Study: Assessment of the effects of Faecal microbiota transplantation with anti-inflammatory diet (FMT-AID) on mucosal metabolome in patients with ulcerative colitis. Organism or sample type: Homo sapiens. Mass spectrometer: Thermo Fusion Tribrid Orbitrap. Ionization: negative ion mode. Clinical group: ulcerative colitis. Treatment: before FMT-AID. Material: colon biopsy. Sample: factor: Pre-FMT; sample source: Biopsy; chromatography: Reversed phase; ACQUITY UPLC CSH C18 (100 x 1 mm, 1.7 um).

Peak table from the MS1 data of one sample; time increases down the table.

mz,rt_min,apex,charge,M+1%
112.0402,4.42,7.9e4,-,-
426.0690,4.42,7.4e4,2,31
327.1676,4.42,4.5e4,-,-
314.1360,4.42,2.7e4,-,-
633.0870,4.42,2.2e4,-,-
423.1888,4.42,1.6e4,-,-
399.1512,4.42,1.5e4,-,-
677.0955,4.42,1.4e4,-,-
426.1997,4.42,1.1e4,-,-
236.0930,4.42,9.0e3,-,-
433.1943,4.42,7.2e3,-,-
296.1002,4.45,9.8e4,-,-
609.1081,4.45,7.7e4,1,19
639.1187,4.45,7.2e4,-,-
655.1136,4.45,5.8e4,-,-
65.2362,4.45,4.6e4,-,-
235.0725,4.45,2.6e4,-,-
342.1057,4.45,2.2e4,-,-
359.0959,4.45,1.8e4,-,-
245.1337,4.45,1.4e4,-,-
265.0832,4.48,1.2e4,-,-
497.1022,4.48,1.2e4,-,-
615.3111,4.48,1.1e4,-,-
289.9433,4.48,9.2e3,-,-
358.1735,4.48,8.2e3,-,-
405.0360,4.51,8.3e4,-,-
659.1473,4.51,7.3e4,1,24
422.0262,4.51,6.1e4,-,-
470.2260,4.51,5.8e4,-,-
338.0996,4.51,5.1e4,-,-
366.1309,4.51,2.7e4,-,-
409.1367,4.51,2.6e4,-,-
248.0236,4.51,2.1e4,-,-
192.0137,4.51,1.9e4,-,-
205.9359,4.51,1.6e4,-,-
418.0134,4.51,1.5e4,-,-
373.1731,4.51,1.4e4,-,-
302.1182,4.51,1.3e4,-,-
339.1312,4.51,1.1e4,-,-
381.1894,4.51,1.1e4,-,-
353.1832,4.54,5.4e4,-,-
214.0486,4.54,5.2e4,-,-
258.0055,4.54,3.5e4,-,-
462.2209,4.54,1.1e4,-,-
197.9024,4.54,9.8e3,-,-
112.9724,4.54,7.6e3,-,-
287.0887,4.57,8.7e4,-,-
626.2432,4.57,4.4e4,-,-
91.0128,4.57,4.2e4,-,-
91.0012,4.57,4.0e4,-,-
167.0349,4.57,3.8e4,-,-
301.1519,4.57,3.1e4,-,-
294.0846,4.57,2.6e4,-,-
241.0831,4.57,2.6e4,-,-
320.0519,4.57,2.4e4,-,-
274.9958,4.57,2.4e4,-,-
277.0599,4.57,2.2e4,-,-
284.1618,4.57,1.5e4,-,-
352.1152,4.57,1.5e4,-,-
196.9852,4.57,1.5e4,-,-
369.1781,4.57,1.5e4,-,-
275.9187,4.57,1.3e4,-,-
352.8538,4.57,1.3e4,-,-
219.0776,4.57,1.3e4,-,-
101.9407,4.57,1.2e4,-,-
468.5605,4.57,8.1e3,-,-
204.9667,4.57,7.5e3,-,-
304.0788,4.60,2.8e4,-,-
673.0796,4.60,2.7e4,-,-
281.0887,4.60,1.8e4,-,-
307.8907,4.60,1.7e4,-,-
179.9362,4.60,1.5e4,-,-
502.2268,4.60,1.1e4,-,-
162.9334,4.60,1.0e4,-,-
233.9469,4.60,9.9e3,-,-
241.8826,4.60,9.4e3,-,-
460.1074,4.60,9.3e3,-,-
208.9343,4.60,9.0e3,-,-
188.0928,4.60,8.5e3,-,-
205.0718,4.63,3.6e4,-,-
326.1247,4.63,3.5e4,-,-
271.0759,4.63,2.0e4,-,-
261.0518,4.63,1.8e4,-,-
262.0392,4.63,1.7e4,-,-
365.8839,4.63,1.7e4,-,-
752.3593,4.63,1.3e4,-,-
272.9674,4.63,1.3e4,-,-
322.0605,4.63,1.1e4,-,-
556.3106,4.63,1.1e4,-,-
237.9304,4.63,1.0e4,-,-
388.1729,4.63,8.0e3,-,-
237.0617,4.63,7.3e3,-,-
414.2724,4.66,2.9e4,-,-
328.1517,4.66,2.3e4,-,-
447.1923,4.66,2.2e4,-,-
229.8743,4.66,1.6e4,-,-
342.1672,4.66,1.6e4,-,-
244.0287,4.66,1.3e4,-,-
489.2316,4.66,1.2e4,-,-
663.1302,4.66,1.2e4,-,-
116.9307,4.66,9.6e3,-,-
394.1258,4.66,9.1e3,-,-
279.1352,4.66,8.2e3,-,-
228.1242,4.66,7.5e3,-,-
143.9353,4.66,7.1e3,-,-
225.0881,4.69,1.3e5,1,9
611.1373,4.69,1.1e5,1,20
201.1245,4.69,4.5e4,-,-
652.1012,4.69,4.2e4,1,27
299.0635,4.69,2.9e4,-,-
365.0305,4.69,2.9e4,-,-
809.3805,4.69,2.6e4,-,-
279.0625,4.69,2.4e4,-,-
236.9296,4.69,2.0e4,-,-
312.1204,4.69,1.8e4,-,-
138.9801,4.69,1.7e4,-,-
258.1461,4.69,1.5e4,-,-
289.8856,4.69,1.4e4,-,-
201.1133,4.69,1.0e4,-,-
447.2100,4.69,9.7e3,-,-
155.0349,4.69,8.9e3,-,-
203.9461,4.69,8.2e3,-,-
139.0399,4.69,7.6e3,-,-
285.9087,4.72,9.5e4,-,-
314.1724,4.72,4.4e4,-,-
187.1088,4.72,3.8e4,-,-
379.9951,4.72,3.2e4,-,-
371.0475,4.72,2.7e4,-,-
282.1098,4.72,1.6e4,-,-
381.0038,4.72,1.4e4,-,-
224.0024,4.72,1.4e4,-,-
433.0182,4.72,1.2e4,-,-
176.9521,4.72,8.9e3,-,-
161.0818,4.72,8.8e3,-,-
241.8922,4.72,7.9e3,-,-
444.2102,4.72,7.8e3,-,-
171.1026,4.72,7.1e3,-,-
449.5883,4.75,1.0e5,2,29
331.0914,4.75,2.6e4,-,-
446.2259,4.75,2.4e4,-,-
360.1237,4.75,2.2e4,-,-
340.9936,4.75,1.2e4,-,-
590.1259,4.75,1.2e4,-,-
302.1723,4.75,1.0e4,-,-
398.2047,4.75,9.7e3,-,-
195.0510,4.75,7.8e3,-,-
353.1468,4.78,4.0e4,-,-
380.1465,4.78,3.6e4,-,-
245.0967,4.78,3.5e4,-,-
531.3151,4.78,1.8e4,-,-
640.1027,4.78,1.2e4,-,-
231.1351,4.78,1.1e4,-,-
586.2847,4.78,9.1e3,-,-
162.9337,4.78,8.8e3,-,-
460.2053,4.78,8.6e3,-,-
651.3001,4.81,5.7e4,1,36
374.1571,4.81,3.1e4,-,-
343.1625,4.81,2.1e4,-,-
473.2367,4.81,1.7e4,-,-
221.0932,4.81,1.7e4,-,-
423.0020,4.81,1.5e4,-,-
374.1393,4.81,1.5e4,-,-
182.0458,4.81,1.3e4,-,-
236.0790,4.81,1.3e4,-,-
304.1516,4.81,1.2e4,-,-
403.1836,4.81,1.2e4,-,-
185.0431,4.81,1.1e4,-,-
444.2468,4.81,1.0e4,-,-
272.1619,4.81,9.3e3,-,-
208.0545,4.81,8.0e3,-,-
300.1818,4.84,3.2e4,-,-
334.1411,4.84,2.6e4,-,-
368.1692,4.84,2.6e4,-,-
156.0665,4.84,2.0e4,-,-
445.1043,4.84,1.4e4,-,-
522.2186,4.84,1.3e4,-,-
209.9269,4.84,1.2e4,-,-
499.2524,4.84,1.1e4,-,-
391.1626,4.84,8.0e3,-,-
259.1301,4.87,8.8e4,-,-
91.0129,4.87,4.3e4,-,-
601.1418,4.87,2.2e4,-,-
109.0293,4.87,1.5e4,-,-
310.1774,4.87,1.2e4,-,-
139.0035,4.87,1.0e4,-,-
232.9446,4.87,8.7e3,-,-
376.0863,4.87,8.4e3,-,-
169.0869,4.87,7.2e3,-,-
175.0611,4.87,7.2e3,-,-
277.1196,4.90,7.8e4,1,15
245.1144,4.90,7.3e4,-,-
345.1782,4.90,4.9e4,-,-
464.2502,4.90,3.7e4,-,-
359.1574,4.90,3.7e4,-,-
440.2153,4.90,3.4e4,-,-
387.0254,4.90,2.9e4,-,-
648.2376,4.90,2.6e4,-,-
227.1038,4.90,2.5e4,-,-
302.1359,4.90,1.9e4,-,-
495.0865,4.90,1.7e4,-,-
481.2407,4.90,1.7e4,-,-
412.2205,4.90,1.6e4,-,-
598.2611,4.90,1.5e4,-,-
462.2361,4.90,1.5e4,-,-
360.1778,4.90,1.3e4,-,-
345.1070,4.90,1.2e4,-,-
430.1946,4.90,1.0e4,-,-
391.9005,4.90,1.0e4,-,-
248.9001,4.90,8.1e3,-,-
426.0225,4.90,7.5e3,-,-
240.9029,4.90,6.8e3,-,-
708.3215,4.93,7.3e4,1,35
549.0879,4.93,5.8e4,1,22
281.0992,4.93,5.1e4,-,-
254.0802,4.93,4.2e4,-,-
318.0290,4.93,3.2e4,-,-
469.2418,4.93,2.5e4,-,-
88.0403,4.93,2.3e4,-,-
348.0615,4.93,2.2e4,-,-
444.1180,4.93,1.9e4,-,-
364.1518,4.93,1.9e4,-,-
354.0784,4.93,1.7e4,-,-
303.0811,4.93,1.5e4,-,-
300.1567,4.93,1.3e4,-,-
730.3033,4.93,1.2e4,-,-
610.0597,4.93,9.2e3,-,-
116.9259,4.93,7.6e3,-,-
116.9422,4.93,7.2e3,-,-
91.0134,4.96,4.1e4,-,-
385.1731,4.96,3.8e4,-,-
773.3807,4.96,3.4e4,1,38
279.0988,4.96,1.3e4,-,-
261.0883,4.96,1.3e4,-,-
291.8839,4.96,1.1e4,-,-
105.0191,4.96,1.1e4,-,-
115.0035,4.96,9.9e3,-,-
325.5373,4.96,9.7e3,-,-
95.0249,4.96,8.6e3,-,-
211.9180,4.96,7.9e3,-,-
104.0432,4.96,7.7e3,-,-
513.1953,4.99,5.1e4,-,-
332.1466,4.99,4.5e4,-,-
275.0887,4.99,2.3e4,-,-
219.0776,4.99,1.9e4,-,-
765.3426,4.99,1.6e4,-,-
570.2899,4.99,1.3e4,-,-
244.1304,4.99,1.3e4,-,-
183.0299,4.99,1.0e4,-,-
374.1722,4.99,1.0e4,-,-
385.8737,4.99,9.8e3,-,-
342.1672,4.99,9.5e3,-,-
446.5738,4.99,9.4e3,-,-
379.0506,4.99,8.4e3,-,-
174.9605,4.99,7.3e3,-,-
457.5857,5.02,1.1e5,2,36
438.0746,5.02,6.7e4,2,35
392.1465,5.02,6.2e4,-,-
387.2251,5.02,3.2e4,-,-
376.0666,5.02,3.0e4,-,-
353.8962,5.02,2.1e4,-,-
89.0254,5.02,2.0e4,-,-
562.1196,5.02,1.7e4,-,-
301.1519,5.02,1.4e4,-,-
627.1339,5.02,1.3e4,-,-
206.0459,5.02,1.3e4,-,-
836.3801,5.02,1.3e4,-,-
489.1842,5.02,1.2e4,-,-
358.1734,5.02,8.8e3,-,-
201.1132,5.02,7.4e3,-,-
112.0039,5.02,6.8e3,-,-
239.9031,5.05,9.8e4,-,-
636.1832,5.05,2.6e4,-,-
186.0230,5.05,9.3e3,-,-
465.0855,5.05,8.7e3,-,-
262.9119,5.05,8.3e3,-,-
369.8611,5.05,8.0e3,-,-
237.9078,5.05,7.1e3,-,-
229.0119,5.05,6.8e3,-,-
432.2102,5.08,4.4e4,-,-
314.1360,5.08,3.6e4,-,-
91.0124,5.08,3.3e4,-,-
424.2204,5.08,2.8e4,-,-
657.3220,5.08,2.5e4,-,-
371.1938,5.08,2.2e4,-,-
749.3820,5.08,2.2e4,-,-
466.2308,5.08,1.6e4,-,-
430.2310,5.08,1.6e4,-,-
89.0257,5.08,1.3e4,-,-
342.1494,5.08,1.2e4,-,-
573.2639,5.08,1.2e4,-,-
112.9876,5.08,1.0e4,-,-
322.0605,5.08,9.9e3,-,-
401.2042,5.08,9.1e3,-,-
284.1619,5.08,8.5e3,-,-
157.0869,5.08,8.2e3,-,-
335.8911,5.11,5.8e4,-,-
779.3589,5.11,4.9e4,1,40
303.9137,5.11,3.7e4,-,-
154.0509,5.11,3.5e4,-,-
232.0286,5.11,2.2e4,-,-
541.2631,5.11,1.7e4,-,-
406.1622,5.11,1.6e4,-,-
325.8623,5.11,1.4e4,-,-
468.5605,5.11,9.5e3,-,-
227.8945,5.11,9.0e3,-,-
154.9750,5.11,8.6e3,-,-
299.9193,5.11,7.9e3,-,-
169.0506,5.11,7.7e3,-,-
258.1461,5.11,7.7e3,-,-
248.0678,5.13,7.9e4,1,14
322.1410,5.13,4.3e4,-,-
189.0768,5.13,2.1e4,-,-
318.1131,5.13,2.0e4,-,-
326.1361,5.13,1.9e4,-,-
483.2191,5.13,1.8e4,-,-
222.9848,5.13,1.6e4,-,-
261.8511,5.13,1.4e4,-,-
196.9849,5.13,1.4e4,-,-
356.1451,5.13,1.3e4,-,-
341.1832,5.13,1.2e4,-,-
375.8780,5.13,1.2e4,-,-
486.2320,5.13,1.1e4,-,-
597.3368,5.13,8.6e3,-,-
171.9469,5.13,7.8e3,-,-
169.0869,5.13,7.3e3,-,-
123.0279,5.13,6.9e3,-,-
485.3095,5.16,3.1e4,-,-
199.0248,5.16,3.0e4,-,-
251.1039,5.16,2.9e4,-,-
449.1681,5.16,2.5e4,-,-
258.9162,5.16,1.2e4,-,-
322.8869,5.16,1.1e4,-,-
619.2485,5.16,1.0e4,-,-
699.3076,5.16,8.0e3,-,-
142.9248,5.16,7.1e3,-,-
176.0386,5.19,9.7e4,-,-
263.0093,5.19,6.9e4,-,-
257.9138,5.19,2.5e4,-,-
354.1308,5.19,2.5e4,-,-
645.2857,5.19,2.1e4,-,-
149.0277,5.19,1.7e4,-,-
278.1148,5.19,1.5e4,-,-
440.8891,5.19,1.3e4,-,-
246.9681,5.19,1.1e4,-,-
328.9039,5.19,1.0e4,-,-
208.0545,5.19,8.2e3,-,-
202.0722,5.19,7.0e3,-,-
628.0703,5.22,7.0e4,-,-
373.1731,5.22,5.2e4,-,-
296.1254,5.22,4.4e4,-,-
482.2164,5.22,4.0e4,-,-
335.1363,5.22,3.0e4,-,-
298.1775,5.22,1.4e4,-,-
744.4273,5.22,1.4e4,-,-
446.9061,5.22,1.4e4,-,-
332.1292,5.22,1.1e4,-,-
342.1672,5.22,1.1e4,-,-
196.9854,5.22,1.0e4,-,-
384.9356,5.22,9.0e3,-,-
162.9823,5.22,7.5e3,-,-
286.9699,5.22,7.1e3,-,-
588.1101,5.25,1.1e5,1,22
364.1533,5.25,6.6e4,-,-
439.2201,5.25,2.7e4,-,-
315.1676,5.25,2.2e4,-,-
174.0020,5.25,1.2e4,-,-
403.1838,5.25,1.0e4,-,-
667.0925,5.28,7.8e4,-,-
185.0431,5.28,7.2e4,-,-
395.1574,5.28,3.4e4,-,-
304.5262,5.28,2.3e4,-,-
202.0333,5.28,2.3e4,-,-
308.1254,5.28,2.1e4,-,-
247.0137,5.28,2.0e4,-,-
458.2258,5.28,1.9e4,-,-
504.1950,5.28,1.6e4,-,-
248.0778,5.28,8.5e3,-,-
304.1339,5.28,7.4e3,-,-
346.1621,5.31,1.1e5,1,17
151.0399,5.31,4.7e4,-,-
316.1516,5.31,3.7e4,-,-
221.0932,5.31,2.6e4,-,-
328.1516,5.31,2.0e4,-,-
942.3459,5.31,1.3e4,-,-
360.1416,5.31,1.2e4,-,-
329.1833,5.31,1.1e4,-,-
374.1720,5.31,9.2e3,-,-
144.0665,5.34,6.1e4,-,-
495.2575,5.34,2.8e4,-,-
324.1931,5.34,2.8e4,-,-
167.0334,5.34,1.4e4,-,-
612.3480,5.34,1.2e4,-,-
355.1989,5.34,1.2e4,-,-
379.0504,5.34,9.8e3,-,-
368.1441,5.34,9.0e3,-,-
175.0611,5.34,7.9e3,-,-
332.0276,5.34,7.6e3,-,-
394.0106,5.37,9.4e4,-,-
348.0052,5.37,7.0e4,-,-
401.0281,5.37,5.7e4,-,-
